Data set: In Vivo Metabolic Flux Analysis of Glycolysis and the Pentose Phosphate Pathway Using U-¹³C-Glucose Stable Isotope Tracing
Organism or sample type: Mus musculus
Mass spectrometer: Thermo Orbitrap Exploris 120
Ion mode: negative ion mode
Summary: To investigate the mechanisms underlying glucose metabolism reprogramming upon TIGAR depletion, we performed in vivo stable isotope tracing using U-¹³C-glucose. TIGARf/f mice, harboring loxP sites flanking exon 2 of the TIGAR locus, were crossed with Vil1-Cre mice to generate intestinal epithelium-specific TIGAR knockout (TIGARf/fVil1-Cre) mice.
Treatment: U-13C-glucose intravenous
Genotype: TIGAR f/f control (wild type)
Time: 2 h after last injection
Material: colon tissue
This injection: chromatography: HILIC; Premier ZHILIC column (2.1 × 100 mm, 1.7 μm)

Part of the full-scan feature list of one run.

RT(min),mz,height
0.04,116.9286,1.2e7
0.10,116.9286,1.2e7
0.13,116.9286,1.1e7
0.15,116.9286,1.2e7
0.34,489.2775,3.0e6
0.34,443.2474,2.1e6
0.34,473.2825,6.5e7
0.34,573.2078,3.3e6
0.34,374.2448,2.0e7
0.34,116.9286,1.5e7
0.34,437.2908,1.2e7
0.34,439.3064,5.2e6
0.34,965.4273,2.8e6
0.34,415.3065,2.3e6
0.35,465.3044,1.1e7
0.35,205.1598,5.9e6
0.35,238.0371,3.1e6
0.35,865.5023,1.0e7
0.35,134.8947,4.1e6
0.35,221.1547,3.8e6
0.36,357.2798,9.6e6
0.36,333.2800,9.5e6
0.36,339.1998,7.5e6
0.36,359.2955,7.1e6
0.36,817.5024,5.6e6
0.36,841.5023,3.9e6
0.36,819.5184,3.7e6
0.36,208.0264,3.3e6
0.36,232.0364,2.9e6
0.36,335.2956,2.3e6
0.36,331.2643,1.2e8
0.36,309.2799,1.1e7
0.36,293.1794,4.3e6
0.36,355.2642,4.3e6
0.36,843.5182,3.5e6
0.36,158.9391,2.9e6
0.36,793.5027,2.4e6
0.37,283.2642,9.5e7
0.37,329.2486,6.7e7
0.37,307.2642,3.5e7
0.37,295.2643,3.1e6
0.37,840.5757,5.7e6
0.38,747.5177,4.0e6
0.38,305.2486,3.2e8
0.38,330.2520,1.6e7
0.38,748.5273,3.1e6
0.38,285.2585,2.2e6
0.38,303.2330,4.4e8
0.38,281.2486,4.3e8
0.38,279.2330,2.5e8
0.38,327.2330,2.3e8
0.38,284.2676,1.9e7
0.38,265.1479,1.2e7
0.38,325.1844,8.6e6
0.38,311.1687,8.1e6
0.38,301.2173,6.7e6
0.38,259.2431,4.6e6
0.38,269.2486,3.8e6
0.38,841.5793,3.3e6
0.38,201.0710,3.0e6
0.38,335.1106,2.8e6
0.38,427.1581,2.6e6
0.39,202.0788,1.4e7
0.39,722.5132,3.3e6
0.39,842.5913,3.2e6
0.39,746.5131,2.4e6
0.39,203.0866,7.1e6
0.40,255.2330,2.3e8
0.40,253.2173,6.1e7
0.40,277.2174,1.9e7
0.40,267.2330,6.7e6
0.40,251.2016,2.1e6
0.40,241.2173,9.1e6
0.40,407.2567,6.7e6
0.40,816.5761,3.0e6
0.40,321.2436,2.9e6
0.42,227.2017,1.8e7
0.42,225.1860,3.3e6
0.43,116.9285,6.5e6
0.43,168.9894,2.4e6
0.43,171.1390,4.5e6
0.43,409.2724,4.5e6
0.43,223.1704,2.4e6
0.43,319.2279,9.7e6
0.43,271.2279,4.0e6
0.43,297.2435,2.5e6
0.43,269.2122,2.3e6
0.44,295.2279,5.6e6
0.44,199.1703,3.9e6
0.45,279.1966,5.2e6
0.47,116.9286,8.5e6
0.47,241.0731,3.3e6
0.48,118.9926,1.3e7
0.48,162.9824,4.7e6
0.48,171.1390,2.7e6
0.48,215.0020,2.6e6
0.49,455.3167,3.0e6
0.49,293.1758,5.4e6
0.49,528.2732,5.1e6
0.49,236.1054,2.4e6
